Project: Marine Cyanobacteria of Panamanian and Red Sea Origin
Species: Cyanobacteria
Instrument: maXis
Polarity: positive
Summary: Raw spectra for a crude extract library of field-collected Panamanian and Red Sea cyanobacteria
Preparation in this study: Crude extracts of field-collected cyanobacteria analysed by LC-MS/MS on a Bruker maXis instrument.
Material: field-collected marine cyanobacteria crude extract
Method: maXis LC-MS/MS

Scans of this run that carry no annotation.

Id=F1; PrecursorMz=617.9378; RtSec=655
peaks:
102.069/39  125.031/43  133.085/30
163.115/27  221.132/30  231.130/37
255.147/30  311.150/33  597.490/30
604.482/31  609.410/33  615.406/100
615.436/50  615.463/58  615.529/49
616.390/39  617.932/94

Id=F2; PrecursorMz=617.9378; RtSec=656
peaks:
118.077/41  144.074/32  276.154/39
358.317/37  584.502/38  609.413/28
610.441/25  610.934/32  614.490/47
615.452/86  615.958/61  617.933/100

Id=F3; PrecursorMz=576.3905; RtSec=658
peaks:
133.085/4  166.113/7  177.115/7
179.105/7  221.141/8  312.294/4
352.177/5  377.217/4  421.253/4
424.804/7  563.797/6  565.414/4
565.886/7  566.383/4  573.404/5
573.450/6  573.499/8  573.906/11
574.412/23  574.505/10  576.386/100

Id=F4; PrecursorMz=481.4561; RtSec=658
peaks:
105.068/12  125.100/8  218.890/22
220.885/6  259.149/13  411.369/13
439.142/16  440.147/15  441.140/35
442.141/6  463.416/6  478.448/7
479.238/6  479.281/6  479.439/8
481.451/100

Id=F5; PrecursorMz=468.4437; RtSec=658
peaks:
105.071/16  166.124/21  367.322/26
397.355/12  465.229/12  465.330/16
466.347/19  468.442/100

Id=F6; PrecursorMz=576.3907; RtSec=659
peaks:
95.083/4  144.077/6  153.089/6
155.098/5  178.114/5  188.105/6
221.139/6  276.157/5  309.196/5
337.112/4  544.411/6  556.521/5
561.453/4  561.931/5  565.391/5
566.413/7  566.898/4  569.310/4
572.885/6  573.328/4  573.371/6
573.418/8  573.458/10  573.903/19
574.326/6  574.404/13  574.511/5
576.386/100

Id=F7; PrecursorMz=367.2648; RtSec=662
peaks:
100.024/4  140.179/4  161.138/4
365.153/3  365.299/3  367.261/100

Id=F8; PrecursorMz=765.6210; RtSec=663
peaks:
80.912/8  116.069/11  177.162/11
184.074/6  259.237/6  313.252/8
358.318/8  367.319/11  384.279/6
400.291/13  402.299/45  403.315/9
420.307/9  423.329/10  459.383/11
461.378/14  462.377/8  480.311/10
501.398/8  688.509/6  761.572/9
762.565/18  762.644/8  763.338/6
763.446/15  763.519/18  763.596/61
765.612/100

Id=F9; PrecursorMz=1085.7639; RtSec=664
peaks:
221.165/8  589.466/6  1080.810/7
1083.578/5  1085.751/100

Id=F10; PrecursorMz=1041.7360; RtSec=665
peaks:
537.400/6  583.872/6  591.379/7
607.247/4  685.567/4  964.617/6
1028.716/6  1037.781/8  1038.731/6
1038.796/8  1039.656/7  1039.750/6
1041.730/100

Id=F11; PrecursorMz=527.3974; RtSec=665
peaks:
140.052/10  166.093/8  210.110/8
232.138/8  314.230/8  510.341/10
510.412/9  518.904/9  519.894/6
521.371/13  521.873/5  524.509/6
525.369/5  525.429/5  525.474/8
525.523/11  527.394/100

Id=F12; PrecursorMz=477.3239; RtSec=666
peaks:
105.069/4  153.051/5  158.080/5
439.151/4  466.254/3  475.477/7
477.319/100

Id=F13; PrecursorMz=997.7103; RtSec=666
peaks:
119.086/8  477.318/9  482.267/5
483.180/8  489.337/5  489.390/9
618.446/7  827.466/6  993.740/14
994.650/6  994.752/6  995.654/11
995.750/6  997.703/100

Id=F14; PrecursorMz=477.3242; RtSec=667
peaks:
105.072/5  109.079/3  109.100/3
131.963/3  149.090/2  153.053/16
222.154/3  253.065/4  283.185/3
311.294/7  365.196/3  366.189/2
377.227/3  377.385/3  378.195/3
474.480/3  475.319/3  475.381/3
475.488/6  477.319/100

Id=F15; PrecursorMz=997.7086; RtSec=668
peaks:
241.080/6  399.323/5  400.048/6
481.373/5  529.435/6  613.526/7
752.424/4  993.737/6  994.634/6
994.815/7  995.641/9  997.701/100

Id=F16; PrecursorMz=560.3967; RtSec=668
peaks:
61.058/10  105.068/7  151.077/33
179.073/19  181.089/8  197.081/26
236.127/19  247.245/10  257.093/9
282.703/10  301.197/10  319.191/7
320.147/8  337.146/7  399.317/9
437.350/9  446.245/9  503.324/8
546.532/15  557.487/10  558.267/8
558.377/44  560.393/100

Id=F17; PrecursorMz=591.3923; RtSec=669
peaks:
144.079/7  209.110/8  263.250/7
311.303/6  315.189/6  331.213/7
332.227/13  334.248/9  349.124/5
479.261/8  480.270/6  533.268/5
551.264/15  573.452/10  588.484/5
589.418/16  589.471/16  589.528/9
591.387/100

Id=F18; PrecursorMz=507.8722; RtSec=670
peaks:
105.070/46  109.099/38  133.083/52
137.134/46  144.086/58  161.138/41
210.118/77  232.128/48  282.282/40
298.680/43  299.112/47  311.307/36
331.233/37  334.191/50  336.267/51
367.706/47  373.220/73  373.707/64
377.216/37  421.302/48  499.361/73
499.849/48  501.866/46  505.356/42
505.418/100  505.878/42  506.273/75
506.366/62

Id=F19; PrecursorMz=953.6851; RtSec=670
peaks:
133.086/3  189.100/4  363.220/4
461.364/3  696.466/3  949.714/6
950.716/3  951.559/4  951.617/10
951.715/5  953.676/100

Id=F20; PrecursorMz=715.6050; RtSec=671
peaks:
105.074/7  114.054/6  119.086/6
129.140/4  179.175/6  237.223/12
296.302/6  306.282/8  332.181/5
352.285/89  353.288/19  354.295/5
378.313/9  379.302/6  380.320/13
381.317/5  411.359/14  522.482/4
537.232/5  584.479/10  694.529/4
712.561/7  713.340/4  713.462/5
713.583/31  715.598/100

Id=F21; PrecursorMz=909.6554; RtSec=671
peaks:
370.167/6  477.320/5  537.387/9
558.373/6  591.387/5  628.991/6
655.399/7  905.702/5  906.570/5
906.715/9  907.596/16  907.688/5
908.060/6  909.651/100

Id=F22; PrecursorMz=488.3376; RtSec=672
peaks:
149.137/6  177.108/5  179.143/9
208.060/5  351.202/7  356.302/5
403.353/5  433.087/9  437.237/6
443.341/9  477.347/17  485.404/5
485.475/6  486.350/10  486.517/5
488.333/100

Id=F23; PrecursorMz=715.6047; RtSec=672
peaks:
109.100/4  116.070/12  135.120/3
146.114/3  237.220/6  239.237/4
306.281/5  308.291/4  324.296/3
325.156/3  352.287/63  353.290/14
354.295/6  370.295/4  374.331/3
378.297/7  381.313/5  411.360/17
412.363/4  419.177/3  532.484/3
584.495/5  656.559/4  695.526/4
700.962/3  712.483/3  713.588/35
715.599/100

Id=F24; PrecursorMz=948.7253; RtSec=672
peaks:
117.093/25  477.321/28  479.800/12
560.382/12  946.412/10  948.717/100

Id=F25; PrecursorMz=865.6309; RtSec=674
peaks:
98.990/20  146.065/19  328.115/24
374.353/13  477.321/80  478.320/21
479.324/15  679.477/12  861.681/16
862.657/12  863.277/13  863.334/12
863.568/100

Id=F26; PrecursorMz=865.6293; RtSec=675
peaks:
121.102/3  123.082/3  133.086/2
171.071/2  184.074/2  215.161/2
276.167/3  328.126/4  335.232/3
365.194/3  466.860/3  475.397/3
477.318/29  478.324/3  479.322/3
480.319/2  494.201/3  564.425/3
578.372/3  579.449/3  591.266/6
593.275/4  615.343/3  861.687/4
862.671/5  863.569/12  863.724/3
865.621/100

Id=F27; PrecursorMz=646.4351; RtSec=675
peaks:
82.898/8  190.156/7  235.152/11
244.132/10  256.133/8  262.143/11
269.114/8  389.187/8  414.267/8
474.283/15  526.391/17  531.236/10
534.308/10  547.245/9  560.778/8
569.397/15  573.302/12  586.412/19
587.417/10  589.270/10  596.263/9
628.309/8  643.435/9  643.569/8
643.606/12  644.418/21  644.500/9
646.431/100

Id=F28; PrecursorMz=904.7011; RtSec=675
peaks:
133.083/24  177.112/17  265.150/22
374.152/22  393.225/17  477.313/38
517.305/18  551.249/21  566.434/22
655.418/20  887.654/32  902.647/23
902.706/14  904.692/100

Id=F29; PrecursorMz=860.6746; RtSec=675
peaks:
125.064/14  133.086/12  237.086/10
311.298/10  312.895/17  333.217/9
365.170/11  423.287/10  477.319/32
478.332/12  565.244/10  573.433/19
839.854/10  857.556/14  857.656/10
858.516/29  858.613/37  860.666/100

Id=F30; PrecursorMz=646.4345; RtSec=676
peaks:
151.151/15  188.141/14  234.185/11
331.188/14  380.228/10  459.218/16
470.848/10  473.230/24  474.255/14
485.238/23  499.228/11  502.239/15
503.242/11  513.225/13  515.247/27
526.389/21  531.240/62  535.310/13
559.230/11  573.287/79  586.401/13
591.261/25  601.274/23  609.272/20
632.644/11  633.308/100  644.419/22
646.432/59

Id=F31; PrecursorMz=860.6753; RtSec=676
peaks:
127.151/16  133.087/28  144.103/15
207.901/15  221.139/17  334.134/15
411.359/14  470.309/14  472.326/13
473.337/10  475.863/14  477.325/28
565.241/10  840.648/10  857.676/10
858.406/14  858.528/16  858.655/14
860.664/100

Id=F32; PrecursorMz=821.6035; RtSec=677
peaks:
104.114/4  119.086/4  159.120/4
175.134/3  184.077/5  405.228/4
477.329/3  573.281/3  633.320/4
651.321/5  719.594/4  817.196/3
817.641/5  818.612/5  819.543/12
819.661/2  821.596/100

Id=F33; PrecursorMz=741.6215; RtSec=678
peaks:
109.102/2  116.070/9  117.073/2
147.114/1  165.134/1  171.126/2
173.130/1  175.144/2  245.227/1
263.237/3  264.242/2  280.267/2
307.201/1  332.298/2  334.307/4
350.299/1  378.302/53  379.303/14
380.313/6  381.318/2  437.373/14
438.374/4  439.391/1  693.757/1
738.619/1  739.517/2  739.596/30
741.613/100

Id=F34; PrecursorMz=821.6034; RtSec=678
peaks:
184.073/6  335.321/2  477.319/2
592.516/2  677.904/3  766.822/3
818.645/3  819.410/2  819.544/9
821.597/100

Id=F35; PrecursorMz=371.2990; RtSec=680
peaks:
95.085/23  105.070/70  129.054/32
133.103/21  135.083/24  135.115/24
145.100/18  147.115/29  159.116/34
161.132/21  166.126/17  173.127/29
181.099/19  184.123/22  187.154/26
189.164/18  195.142/22  198.134/17
213.168/18  223.145/23  269.223/18
287.221/37  293.223/30  311.233/37
329.249/74  330.250/20  369.426/30
371.294/100

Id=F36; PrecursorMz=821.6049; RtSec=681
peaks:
105.070/2  184.073/3  274.967/1
301.140/3  302.154/2  413.272/3
429.241/5  429.327/1  430.247/4
433.333/1  434.399/2  549.259/2
623.927/2  651.322/2  817.642/3
818.421/2  818.649/2  819.443/1
819.555/4  819.633/2  821.596/100

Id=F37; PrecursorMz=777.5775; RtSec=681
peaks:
184.072/3  201.161/6  235.157/2
285.223/3  286.225/2  301.138/3
312.260/3  313.269/3  380.313/2
389.307/3  391.284/7  393.297/6
413.264/13  414.270/4  416.316/3
460.400/2  514.437/3  558.539/3
607.502/2  613.484/3  614.492/2
616.898/3  698.715/2  757.539/2
774.609/3  774.682/3  775.516/14
777.570/100

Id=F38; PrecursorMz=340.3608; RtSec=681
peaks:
102.093/5  191.179/7  270.281/23
271.283/6  283.088/7  323.337/6
338.185/5  338.249/5  338.342/11
340.360/100

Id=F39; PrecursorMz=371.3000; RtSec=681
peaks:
91.055/17  105.071/42  107.086/30
117.067/40  121.100/20  127.037/24
129.056/27  133.103/41  135.079/38
145.100/15  157.103/24  175.145/17
179.100/22  182.108/16  187.150/18
205.122/21  209.153/18  221.163/16
223.148/28  227.181/19  229.190/17
269.229/39  283.243/25  311.236/34
312.240/28  329.247/100  330.245/34
369.317/18

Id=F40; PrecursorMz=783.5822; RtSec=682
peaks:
119.092/3  163.843/2  171.006/4
181.078/2  184.072/6  189.015/4
231.859/3  279.153/5  281.174/4
301.142/17  364.752/2  366.121/2
391.282/34  392.288/19  393.188/3
393.297/94  394.300/29  394.351/4
395.163/4  395.303/6  396.312/2
413.267/100  414.267/24  415.271/8
457.297/2  779.561/6  780.568/9

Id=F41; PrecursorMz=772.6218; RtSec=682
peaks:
133.087/10  141.076/12  149.128/12
163.077/9  173.127/12  231.196/12
241.192/10  263.234/12  266.212/10
285.216/15  311.256/15  311.283/24
329.139/13  379.315/10  380.314/12
381.322/17  407.331/10  413.277/21
420.343/11  614.485/16  734.649/10
756.579/16  757.619/11  769.487/13
769.645/10  770.500/10  770.546/15
772.613/100

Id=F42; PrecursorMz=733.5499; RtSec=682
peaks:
128.080/3  149.025/2  151.107/3
184.070/5  201.093/3  276.161/2
340.367/2  341.162/2  343.167/3
378.304/5  413.267/14  414.257/3
554.513/4  729.590/4  730.518/2
730.568/3  731.384/3  731.492/28
731.599/6  733.544/100

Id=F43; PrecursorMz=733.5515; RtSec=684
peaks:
139.102/3  149.018/3  172.811/3
181.954/3  184.073/2  238.259/3
378.298/3  381.320/3  413.269/8
414.268/4  584.491/4  712.550/5
723.928/3  729.528/5  730.398/2
730.442/3  730.555/3  730.631/3
731.488/26  731.622/4  731.685/3
733.544/100

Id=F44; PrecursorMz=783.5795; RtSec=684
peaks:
184.077/3  189.012/2  301.141/11
302.146/5  303.142/3  303.188/2
391.281/89  392.286/22  393.296/14
394.296/4  394.328/4  395.321/2
413.266/100  413.481/2  414.270/31
415.272/6  416.265/2  431.279/2
779.579/4  780.571/2  781.561/3
783.589/4

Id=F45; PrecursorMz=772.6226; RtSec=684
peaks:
46.989/15  133.081/12  145.096/12
149.026/13  184.074/11  276.144/16
311.267/20  311.293/17  333.207/15
381.209/25  381.312/12  383.195/13
385.236/10  413.267/26  414.268/12
474.387/13  610.768/16  613.297/16
613.479/10  755.586/15  757.591/17
768.646/21  769.513/15  769.635/24
770.549/27  772.616/100

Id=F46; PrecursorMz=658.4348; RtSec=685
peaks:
164.105/7  166.134/7  173.061/6
228.143/13  246.149/27  247.132/10
248.147/5  265.139/6  267.095/7
269.133/8  271.121/7  274.145/7
275.158/5  292.153/27  426.265/15
486.286/16  487.284/9  543.465/7
546.313/19  548.335/7  598.410/14
599.413/7  655.498/11  655.923/6
656.437/9  656.533/8  656.579/10
658.428/100

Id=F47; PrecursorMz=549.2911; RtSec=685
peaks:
135.081/4  202.122/5  248.122/3
249.140/3  255.261/4  266.139/5
433.199/7  434.205/5  434.245/5
435.255/18  436.257/7  436.342/4
447.224/16  448.231/5  461.233/7
462.245/4  517.255/3  520.247/7
521.293/14  522.293/11  523.302/4
533.283/5  534.454/4  546.368/3
546.504/5  547.266/3  547.315/4
549.286/100

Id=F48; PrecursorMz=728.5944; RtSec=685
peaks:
184.072/37  215.103/16  221.131/12
311.291/11  343.198/11  380.312/20
391.282/50  655.983/16  711.560/24
712.567/15  725.736/17  726.506/19
728.589/100

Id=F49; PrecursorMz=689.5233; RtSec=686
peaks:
147.079/3  236.153/2  264.267/2
287.213/2  288.143/3  296.161/2
313.215/3  321.242/2  356.331/3
433.260/2  514.698/3  528.493/4
554.476/4  685.505/3  685.560/3
685.640/2  686.384/5  686.455/4
687.464/24  689.516/100

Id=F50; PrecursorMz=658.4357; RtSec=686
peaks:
151.029/3  151.154/4  200.138/3
201.124/4  202.133/3  225.221/3
228.138/17  229.121/4  246.149/10
247.143/4  256.135/7  274.140/13
275.140/5  292.152/9  293.158/6
310.163/5  314.134/3  426.267/3
427.265/4  486.281/9  539.387/5
546.301/5  598.409/10  599.408/6
655.447/3  655.528/4  656.560/5
658.429/100

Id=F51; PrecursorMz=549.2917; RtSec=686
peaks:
91.055/6  147.095/6  165.138/6
175.127/7  202.125/14  203.125/5
248.131/21  264.281/6  266.140/12
299.350/8  311.298/5  434.196/6
435.252/14  436.259/8  447.217/13
448.218/10  461.232/7  462.230/5
463.272/5  517.265/6  520.243/10
521.284/27  522.287/11  534.261/5
534.523/5  546.494/5  547.332/6
549.285/100
